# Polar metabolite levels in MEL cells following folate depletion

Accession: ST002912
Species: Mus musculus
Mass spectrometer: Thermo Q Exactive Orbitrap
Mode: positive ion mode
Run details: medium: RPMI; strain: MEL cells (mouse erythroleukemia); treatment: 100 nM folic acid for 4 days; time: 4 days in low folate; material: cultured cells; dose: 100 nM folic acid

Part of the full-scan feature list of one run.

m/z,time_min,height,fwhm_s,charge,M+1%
189.049,3.03,8.2e4,10,-,-
155.081,3.03,7.2e4,13,-,-
184.133,3.03,6.6e4,13,-,-
91.743,3.03,5.4e4,6,-,-
129.075,3.05,3.7e5,10,-,-
124.052,3.05,2.5e5,9,-,-
83.060,3.05,1.9e5,23,-,-
176.038,3.05,1.4e5,16,-,-
680.479,3.05,1.2e5,171,-,-
247.166,3.05,8.0e4,12,-,-
414.225,3.05,6.3e4,15,-,-
192.069,3.05,6.2e4,6,-,-
728.520,3.05,5.7e4,9,-,-
167.093,3.08,4.9e5,13,-,-
320.163,3.08,8.4e4,22,-,-
143.040,3.10,7.4e4,23,-,-
223.117,3.13,1.8e5,18,-,-
450.227,3.13,8.1e4,15,-,-
311.269,3.13,8.0e4,44,-,-
173.128,3.13,7.5e4,79,-,-
163.133,3.13,6.8e4,37,-,-
245.099,3.15,1.2e5,15,-,-
252.109,3.15,1.1e5,15,-,-
90.055,3.15,6.7e4,13,-,-
128.071,3.15,5.5e4,10,-,-
124.097,3.15,5.5e4,7,-,-
209.154,3.15,5.4e4,29,-,-
127.087,3.18,1.3e5,18,-,-
188.128,3.18,1.0e5,25,-,-
319.128,3.20,2.5e5,16,1,18
189.179,3.20,5.5e4,25,-,-
148.097,3.23,4.5e5,16,-,-
144.066,3.23,2.4e5,22,-,-
246.170,3.23,8.7e4,35,-,-
247.166,3.23,7.7e4,31,-,-
172.097,3.23,6.3e4,26,-,-
159.169,3.23,6.1e4,32,-,-
766.572,3.23,6.1e4,7,-,-
250.093,3.23,5.9e4,9,-,-
692.521,3.23,5.4e4,7,-,-
